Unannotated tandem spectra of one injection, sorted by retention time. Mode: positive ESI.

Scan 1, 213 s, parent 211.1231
m/z,norm. int.
70.0259,56
82.0147,7
83.0229,17
93.0099,26
95.0255,11
98.0251,27
110.0387,100
114.0591,12
132.9296,8
138.0981,27
150.9415,9
154.0470,39
155.1258,6
156.0513,17
162.0769,10
183.1246,14
207.1055,7
211.1218,22

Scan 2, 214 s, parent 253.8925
m/z,norm. int.
70.0255,18
84.0434,34
86.0599,5
93.0100,6
95.0257,7
98.9417,8
110.0386,100
111.0414,9
112.0533,10
129.0729,14
132.9301,9
150.9419,15
156.0507,45
173.9591,7
176.0948,12
195.0910,9
231.1039,31
232.1068,6

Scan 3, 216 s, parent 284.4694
m/z,norm. int.
70.0250,13
110.0385,100
111.0417,6
138.0370,7
152.0429,7
156.0505,39
162.0770,8
166.0361,7
169.0751,9
185.0791,8
207.1007,11
211.0982,46
212.0994,6
228.1263,17
231.1057,8
235.1003,27
236.1042,5
253.1112,6

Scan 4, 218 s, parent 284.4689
m/z,norm. int.
70.0256,15
110.0387,100
111.0417,7
138.0377,6
152.0439,7
156.0506,34
162.0770,8
166.0351,9
169.0712,8
185.0804,9
207.1033,10
211.0980,40
217.0880,8
228.1252,11
231.1051,10
235.0999,25
236.1039,6
253.1127,9

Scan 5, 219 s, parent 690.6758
m/z,norm. int.
70.0263,23
120.0487,45
129.0723,17
195.0915,15
212.1190,16
226.0996,24
229.1364,16
269.0935,17
278.1326,22
296.1459,18
323.1593,27
331.1487,36
395.2202,18
397.1593,21
428.2059,100
429.2085,25
573.3152,14
673.3408,16

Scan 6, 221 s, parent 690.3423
m/z,norm. int.
104.0196,17
120.0495,32
195.0903,24
212.1173,21
217.0602,13
226.0983,31
269.0898,20
278.1343,12
323.1578,31
331.1501,26
380.1613,20
397.1566,17
428.2071,100
429.2095,24
485.2349,14
673.3370,20
682.3552,19
682.8642,13

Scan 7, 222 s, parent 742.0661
m/z,norm. int.
86.0585,16
120.0484,18
141.0752,13
147.0502,11
155.0912,20
183.0897,21
183.1254,19
195.0946,11
199.0852,16
200.1169,100
211.1251,13
227.0842,12
228.1169,18
244.1117,16
666.0154,34
666.3563,24
666.6923,15
667.0168,13

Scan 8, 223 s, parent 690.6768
m/z,norm. int.
116.0378,17
120.0494,32
195.0899,13
226.0991,29
244.1081,11
269.0906,16
278.1361,26
296.1467,12
323.1603,22
331.1502,38
332.1518,11
395.2216,11
397.1570,19
428.2081,100
429.2101,21
632.8156,12
633.3133,11
673.3431,22

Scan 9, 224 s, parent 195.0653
m/z,norm. int.
69.0053,3
70.0260,4
83.0235,10
93.0092,2
98.0254,2
109.0070,5
110.0386,32
123.0121,13
132.9291,3
138.0375,100
139.0404,5
154.0476,3
195.0654,26

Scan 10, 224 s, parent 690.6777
m/z,norm. int.
70.0253,25
110.0391,16
120.0485,22
195.0909,20
212.1189,20
226.0990,48
269.0880,20
278.1338,25
296.1450,17
314.1193,17
323.1586,30
331.1495,44
395.2179,18
397.1580,20
428.2063,100
429.2102,25
673.3472,26
682.3551,22

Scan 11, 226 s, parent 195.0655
m/z,norm. int.
83.0228,8
98.0246,2
109.0070,4
110.0387,33
123.0120,17
124.0822,2
132.9295,2
138.0373,100
139.0408,4
150.9424,3
154.0471,3
195.0652,25

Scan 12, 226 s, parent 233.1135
m/z,norm. int.
91.0186,37
105.0365,25
115.0229,12
117.0383,28
129.0403,14
155.0586,23
178.0533,30
190.0551,17
191.0627,74
192.0688,18
202.0558,17
203.0634,100
204.0709,60
205.0795,50
217.0808,50
218.0889,95
219.0921,11
233.1132,50

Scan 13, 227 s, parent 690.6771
m/z,norm. int.
120.0503,28
136.0470,15
183.1263,15
226.1010,22
269.0912,27
278.1349,16
278.1745,37
323.1575,34
331.1497,44
380.1626,24
397.1600,18
428.2062,100
429.2109,17
485.2373,20
623.8082,14
673.3391,15
682.3539,14
682.8516,14

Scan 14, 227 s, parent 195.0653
m/z,norm. int.
83.0232,8
98.0253,3
109.0068,4
110.0387,29
123.0124,19
124.0817,2
132.9291,3
138.0375,100
139.0401,4
150.9419,2
154.0465,3
178.0528,3
195.0650,26

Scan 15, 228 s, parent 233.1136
m/z,norm. int.
91.0186,42
105.0365,23
115.0220,15
117.0385,31
129.0390,16
141.0424,11
155.0584,21
178.0533,38
190.0552,19
191.0629,75
192.0687,24
202.0563,20
203.0637,100
204.0709,68
205.0790,47
217.0809,44
218.0891,97
233.1129,51

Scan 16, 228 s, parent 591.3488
m/z,norm. int.
91.0192,3
105.0362,3
117.0385,4
155.0587,3
191.0623,3
233.1138,21
234.1173,4
278.1754,100
279.1778,25
280.1808,3

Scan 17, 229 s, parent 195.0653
m/z,norm. int.
83.0233,7
98.0254,2
109.0078,4
110.0387,29
123.0118,14
138.0374,100
139.0414,4
154.0471,4
178.0548,3
195.0649,25

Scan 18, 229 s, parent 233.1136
m/z,norm. int.
91.0186,35
105.0365,22
115.0222,19
117.0381,22
129.0399,14
155.0581,23
178.0536,31
190.0535,15
191.0623,72
192.0682,20
202.0553,23
203.0642,92
204.0716,62
205.0788,48
216.0733,13
217.0811,41
218.0884,100
233.1134,44

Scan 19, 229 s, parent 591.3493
m/z,norm. int.
105.0355,3
117.0387,3
191.0626,3
233.1140,19
234.1161,4
278.1748,100
279.1780,25
280.1821,2

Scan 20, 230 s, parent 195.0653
m/z,norm. int.
70.0257,2
83.0235,7
98.0254,2
109.0069,4
110.0387,29
111.0237,2
123.0120,14
132.9283,2
138.0373,100
139.0398,4
154.0471,3
195.0651,27

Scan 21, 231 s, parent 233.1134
m/z,norm. int.
91.0188,47
105.0361,22
115.0212,13
117.0386,28
129.0390,17
141.0412,13
155.0585,19
178.0532,33
190.0545,21
191.0621,92
192.0685,17
202.0565,19
203.0639,92
204.0707,63
205.0786,54
217.0809,48
218.0879,100
233.1131,48

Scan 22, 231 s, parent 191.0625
m/z,norm. int.
83.0249,6
84.0466,2
90.8664,2
98.9404,8
109.0062,3
110.0385,16
116.9534,2
123.0114,8
130.9722,5
138.0376,35
148.0847,2
152.0354,5
153.0361,2
165.0441,33
166.0472,6
178.0550,8
189.0475,67
191.0625,100

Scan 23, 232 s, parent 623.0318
m/z,norm. int.
269.9224,4
289.9291,8
290.9131,5
329.9466,5
331.9421,12
351.9493,9
353.9453,5
393.9622,25
413.9695,15
415.9659,15
455.9819,22
457.9773,6
475.9881,23
477.9841,37
540.0028,100
541.0070,10
558.0138,33
623.0313,81

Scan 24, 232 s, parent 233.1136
m/z,norm. int.
91.0186,42
105.0356,27
115.0215,17
117.0376,48
129.0390,17
141.0414,16
155.0584,30
178.0538,29
190.0549,32
191.0621,76
192.0696,27
202.0564,22
203.0642,100
204.0719,69
205.0785,36
217.0798,40
218.0885,92
233.1131,57

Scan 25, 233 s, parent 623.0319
m/z,norm. int.
269.9208,6
287.9331,6
289.9290,8
331.9425,15
351.9495,10
353.9455,5
373.9552,5
393.9623,24
413.9692,17
415.9649,15
455.9819,20
457.9793,6
475.9882,23
477.9845,40
540.0035,100
541.0067,8
558.0152,33
623.0311,79

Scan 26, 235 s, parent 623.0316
m/z,norm. int.
269.9206,6
287.9323,5
289.9284,9
290.9128,5
331.9425,14
351.9498,11
353.9456,5
393.9623,26
413.9686,15
415.9639,13
455.9821,22
457.9776,7
475.9882,23
477.9840,38
540.0037,100
541.0059,10
558.0141,32
623.0318,79

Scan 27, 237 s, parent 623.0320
m/z,norm. int.
269.9212,6
287.9326,5
289.9281,8
290.9135,5
331.9423,15
351.9492,10
373.9559,5
393.9624,24
413.9696,17
415.9650,15
455.9816,21
457.9772,7
475.9887,25
477.9841,39
540.0032,100
541.0048,9
558.0151,31
623.0316,75

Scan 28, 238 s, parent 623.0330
m/z,norm. int.
269.9216,6
289.9287,8
290.9135,5
329.9466,6
331.9419,14
351.9500,11
353.9440,5
393.9613,27
413.9703,17
415.9657,14
455.9825,22
457.9774,8
475.9891,24
477.9844,40
540.0033,100
541.0051,9
558.0143,32
623.0319,70

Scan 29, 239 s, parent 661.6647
m/z,norm. int.
70.0255,12
110.0393,17
116.0373,11
120.0489,35
129.0713,19
147.0497,19
195.0931,10
235.1018,13
244.1113,72
245.1007,9
269.0881,14
278.1340,12
296.1446,13
341.1696,100
342.1733,22
380.1629,9
397.1571,12
632.8141,8

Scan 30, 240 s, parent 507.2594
m/z,norm. int.
70.0253,49
84.0432,31
110.0389,59
116.0387,100
120.0498,22
129.0728,63
136.0467,45
156.0500,22
169.1073,28
175.0671,31
181.0737,19
217.1120,33
226.1358,54
227.0831,45
229.1341,19
231.1038,40
266.1445,32
505.3315,34

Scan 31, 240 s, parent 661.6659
m/z,norm. int.
110.0376,13
120.0505,18
129.0739,12
147.0482,23
155.0597,13
183.1252,14
195.0922,17
244.1115,79
245.1115,15
252.1230,12
269.0887,19
296.1445,13
341.1700,100
363.1664,13
380.1582,21
395.2212,17
397.1565,13
622.0238,12

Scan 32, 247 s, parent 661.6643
m/z,norm. int.
70.0261,20
101.0367,12
110.0402,11
120.0489,30
129.0743,12
147.0494,11
217.1122,16
235.0986,11
244.1108,59
245.1121,18
269.0875,10
278.1371,23
296.1474,24
341.1694,100
342.1707,14
395.2236,17
397.1596,11
485.2345,13

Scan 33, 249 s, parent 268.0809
m/z,norm. int.
110.0395,4
130.9727,3
156.0559,5
168.0576,3
184.0885,87
185.0921,13
196.0906,2
212.0863,63
213.0891,9
268.0812,100

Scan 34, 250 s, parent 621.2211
m/z,norm. int.
322.0925,100
323.0958,22
324.0995,2
331.9418,3
351.9491,2
393.9623,5
413.9687,4
415.9650,3
455.9803,5
475.9888,5
477.9854,9
540.0029,24
541.0071,2
558.0140,8

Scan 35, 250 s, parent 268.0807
m/z,norm. int.
98.9415,2
110.0388,4
156.0541,4
182.0715,2
184.0889,91
185.0926,13
196.0900,3
212.0861,66
213.0905,10
240.0846,2
268.0803,100

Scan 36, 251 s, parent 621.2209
m/z,norm. int.
322.0925,100
323.0955,22
324.0990,3
331.9415,3
351.9489,2
393.9626,6
413.9692,4
415.9651,4
455.9811,5
475.9884,6
477.9843,10
540.0034,27
541.0048,3
558.0136,8

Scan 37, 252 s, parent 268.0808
m/z,norm. int.
110.0378,5
156.0539,6
184.0886,100
185.0932,18
196.0902,2
212.0862,70
213.0893,9
268.0803,89

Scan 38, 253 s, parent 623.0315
m/z,norm. int.
269.9213,5
289.9293,7
322.0927,27
331.9424,12
351.9497,10
353.9453,4
373.9561,5
393.9624,23
413.9693,15
415.9640,12
455.9822,21
457.9777,7
475.9880,22
477.9849,38
540.0036,100
541.0059,8
558.0143,35
623.0309,76

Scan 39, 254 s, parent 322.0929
m/z,norm. int.
70.0252,9
84.0444,8
86.0584,7
98.9410,4
110.0396,14
116.9553,4
129.0722,5
130.9709,5
148.9836,3
155.0566,4
176.1016,4
211.1204,3
231.1055,10
250.9628,4
322.0920,100

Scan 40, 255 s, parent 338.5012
m/z,norm. int.
70.0254,32
84.0432,17
110.0388,100
111.0393,11
120.0495,15
129.0717,28
130.0562,14
138.0383,12
147.0834,14
195.0935,10
217.1128,21
226.1047,12
226.1342,15
231.1039,12
244.1481,28
248.1341,10
274.9593,9
292.9717,19

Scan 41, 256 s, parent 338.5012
m/z,norm. int.
70.0251,35
83.0235,7
84.0430,13
98.9421,15
110.0383,100
120.0500,23
129.0714,33
130.0563,16
130.9714,7
147.0847,22
155.0650,9
217.1125,7
231.1050,9
244.1475,33
248.1312,8
266.1460,10
274.9617,11
292.9702,11

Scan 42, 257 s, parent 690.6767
m/z,norm. int.
120.0500,39
130.9709,14
195.0912,29
212.1199,14
216.0769,15
235.0998,28
269.0906,25
278.1356,23
314.1197,14
323.1585,26
331.1487,34
332.1548,14
363.1704,19
395.2179,14
411.1823,17
428.2068,100
429.2111,43
673.3345,18

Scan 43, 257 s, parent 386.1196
m/z,norm. int.
70.0261,15
108.0126,7
110.0391,43
130.9717,6
156.0480,10
157.0230,15
162.0782,7
195.0649,11
215.0727,13
217.0890,7
229.0891,100
230.0954,37
231.1039,55
232.1050,9
266.1092,6
293.0548,6
320.1368,7
386.1184,31

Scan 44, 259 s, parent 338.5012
m/z,norm. int.
70.0258,27
84.0439,23
98.9401,13
110.0389,100
111.0436,10
120.0492,25
129.0726,21
130.0559,13
147.0866,26
155.0661,17
217.1110,12
226.1355,9
231.1007,12
244.1469,48
249.1148,17
266.1447,16
292.9715,22
295.0867,10

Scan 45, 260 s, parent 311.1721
m/z,norm. int.
70.0252,8
98.9399,7
110.0394,12
111.0113,16
120.0503,6
125.0304,7
129.0716,6
145.0730,6
153.0275,34
155.0518,5
156.0526,6
163.0836,5
191.0838,19
192.0879,6
209.0957,100
210.0985,14
231.1073,7
237.0921,8

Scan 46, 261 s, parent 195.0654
m/z,norm. int.
69.0055,2
70.0253,3
83.0237,8
98.0260,2
109.0067,5
110.0385,29
111.0235,3
123.0120,19
138.0376,100
139.0395,3
154.0470,3
195.0650,24

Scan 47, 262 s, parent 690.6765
m/z,norm. int.
120.0487,17
195.0870,12
212.1183,12
217.0608,15
226.0996,25
269.0900,23
278.1349,23
296.1462,12
323.1577,22
331.1477,50
395.2247,18
397.1527,16
428.2068,100
429.2056,25
485.2338,16
632.8109,18
673.3373,12
682.3493,15

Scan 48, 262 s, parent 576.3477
m/z,norm. int.
84.0432,14
86.0600,15
110.0384,56
116.0402,18
178.1096,24
183.1252,55
184.1286,15
211.1245,82
212.1238,14
217.1044,14
223.1362,100
224.1361,17
251.1319,72
252.1332,11
324.2189,11
326.1925,35
327.2006,13
461.2816,13

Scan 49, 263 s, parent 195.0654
m/z,norm. int.
83.0237,8
98.0249,2
109.0062,4
110.0386,27
123.0119,17
138.0375,100
139.0413,5
154.0464,3
195.0649,25

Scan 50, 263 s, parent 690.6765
m/z,norm. int.
120.0499,33
212.1172,16
216.0770,16
226.0985,28
234.0905,17
268.0802,22
269.0907,24
278.1360,15
296.1494,17
314.1259,19
323.1600,24
331.1497,49
336.1088,98
337.1150,20
397.1515,16
428.2070,100
429.2088,29
673.3442,29

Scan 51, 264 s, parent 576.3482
m/z,norm. int.
84.0455,6
110.0387,21
116.0389,15
120.0479,6
138.0375,6
178.1112,8
183.1249,30
184.1259,7
211.1246,36
223.1366,51
224.1369,6
229.1348,7
251.1335,34
252.1349,10
268.0869,8
326.1956,19
336.1096,100
337.1131,31

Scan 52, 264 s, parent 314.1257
m/z,norm. int.
184.0889,10
212.0865,18
213.0899,3
268.0811,100
269.0842,21
270.0872,3
286.0927,5

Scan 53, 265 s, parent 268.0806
m/z,norm. int.
156.0545,4
184.0888,97
185.0920,13
196.0895,3
212.0863,64
213.0897,8
240.0826,2
268.0806,100

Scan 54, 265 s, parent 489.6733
m/z,norm. int.
268.0811,16
269.0851,3
305.0679,3
314.0734,14
319.0847,9
328.0898,37
329.0928,4
333.1007,33
334.1012,5
342.1059,100
343.1091,12
344.1030,2
388.0985,3
489.6727,9

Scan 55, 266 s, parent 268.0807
m/z,norm. int.
156.0541,4
184.0888,100
185.0921,13
196.0897,3
212.0862,66
213.0896,9
240.0835,2
268.0805,94

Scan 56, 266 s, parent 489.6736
m/z,norm. int.
268.0810,17
269.0842,3
305.0682,3
314.0734,16
319.0854,9
328.0898,40
329.0919,5
333.1009,31
334.0993,4
336.1090,4
342.1059,100
343.1090,13
344.1032,2
388.0982,4
489.6732,7

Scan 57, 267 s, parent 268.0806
m/z,norm. int.
156.0547,4
184.0888,100
185.0920,14
196.0899,3
212.0863,65
213.0896,8
240.0832,2
268.0805,96

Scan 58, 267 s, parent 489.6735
m/z,norm. int.
268.0811,16
269.0847,3
305.0692,2
314.0734,14
319.0850,9
328.0898,37
329.0928,5
333.1006,31
334.1011,4
336.1086,3
342.1061,100
343.1086,14
344.1038,2
388.0981,4
489.6730,9

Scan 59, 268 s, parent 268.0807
m/z,norm. int.
156.0540,5
184.0887,100
185.0919,13
196.0899,3
212.0863,62
213.0890,7
268.0806,88

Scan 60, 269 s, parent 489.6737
m/z,norm. int.
268.0807,18
269.0837,4
305.0680,3
314.0725,20
319.0843,10
328.0901,41
329.0919,4
333.1011,30
334.0986,3
336.1088,12
337.1110,3
342.1056,100
343.1078,14
354.1118,2
388.0993,4
489.6721,6

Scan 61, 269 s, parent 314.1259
m/z,norm. int.
184.0887,8
212.0864,16
213.0897,3
268.0807,100
269.0839,17
286.0925,6

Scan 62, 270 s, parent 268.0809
m/z,norm. int.
156.0538,4
184.0888,100
185.0926,17
196.0908,3
212.0861,60
213.0898,9
268.0805,91

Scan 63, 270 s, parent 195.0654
m/z,norm. int.
83.0231,7
98.0263,3
109.0070,5
110.0388,27
123.0117,15
138.0375,100
139.0403,6
154.0467,3
184.0879,3
195.0654,30

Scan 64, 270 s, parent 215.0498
m/z,norm. int.
70.0253,30
83.0230,27
93.0071,18
98.9408,45
110.0388,97
116.9530,20
132.9301,44
142.9221,23
150.9418,43
156.0503,23
162.0648,62
168.0568,19
184.0880,100
187.0992,44
190.0663,29
190.1014,21
198.1629,23
212.0852,90

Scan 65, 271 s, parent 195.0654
m/z,norm. int.
70.0258,2
83.0233,10
98.0254,3
109.0066,4
110.0388,27
123.0122,18
132.9279,2
138.0374,100
139.0408,4
154.0466,2
195.0653,22

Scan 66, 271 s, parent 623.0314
m/z,norm. int.
269.9207,5
289.9287,6
291.9253,6
331.9419,15
351.9495,11
353.9432,6
393.9628,24
395.9580,5
413.9682,16
415.9656,14
455.9826,21
457.9784,8
475.9890,24
477.9846,43
540.0030,100
541.0051,10
558.0146,36
623.0316,84

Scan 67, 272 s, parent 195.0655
m/z,norm. int.
83.0235,7
98.0255,2
109.0069,5
110.0384,29
120.9985,2
123.0120,15
138.0374,100
139.0401,4
154.0466,2
195.0650,25

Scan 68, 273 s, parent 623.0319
m/z,norm. int.
289.9287,5
291.9259,5
331.9423,12
333.9383,4
351.9503,8
353.9443,4
373.9541,4
393.9624,20
413.9706,12
415.9652,12
455.9806,19
457.9786,6
475.9879,20
477.9845,35
540.0032,100
541.0067,10
558.0139,32
623.0314,79

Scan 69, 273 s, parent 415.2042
m/z,norm. int.
91.0193,4
104.0284,2
107.0526,11
110.0375,4
117.0384,2
119.0542,100
120.0576,18
129.0738,2
130.9724,3
133.0347,4
135.0514,14
136.0535,3
336.1080,6

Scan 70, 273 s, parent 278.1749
m/z,norm. int.
91.0176,27
105.0364,40
110.0369,18
115.0212,10
117.0384,56
129.0397,24
155.0588,25
178.0540,20
179.0609,30
191.0631,100
192.0676,19
193.0783,11
203.0633,21
204.0696,21
205.0813,35
218.0882,51
233.1146,49
278.1748,23

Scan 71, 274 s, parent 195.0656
m/z,norm. int.
69.0046,3
70.0253,2
83.0232,8
95.0148,3
98.0251,3
109.0070,4
110.0388,29
123.0120,16
138.0373,100
139.0423,3
154.0472,3
195.0651,27

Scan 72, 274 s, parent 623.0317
m/z,norm. int.
287.9319,6
289.9283,9
290.9135,5
331.9424,13
351.9495,9
353.9460,5
373.9549,5
393.9628,24
413.9689,17
415.9649,15
455.9817,22
457.9774,8
475.9883,26
477.9846,42
540.0031,100
541.0066,11
558.0141,37
623.0311,88

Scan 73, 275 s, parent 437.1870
m/z,norm. int.
70.0268,8
84.0064,5
110.0390,11
120.0486,4
129.0714,5
130.9718,4
148.9839,5
181.0721,3
183.1228,5
186.1124,3
195.0660,8
211.1237,4
216.9335,4
231.1022,3
252.9545,4
391.1376,6
409.1537,3
437.1869,100

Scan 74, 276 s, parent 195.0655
m/z,norm. int.
69.0052,2
70.0256,2
83.0236,7
98.0259,2
109.0078,5
110.0386,27
111.0229,2
123.0121,18
132.9287,2
138.0374,100
139.0400,3
154.0460,2
195.0651,25

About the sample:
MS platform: impact HD
Preparation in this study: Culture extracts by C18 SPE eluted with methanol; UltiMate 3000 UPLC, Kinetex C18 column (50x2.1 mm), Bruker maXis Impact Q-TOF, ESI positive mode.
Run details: run type: pooled QC
Dataset: Paenibacillus spp with coffee extracts Pilot 1
Repository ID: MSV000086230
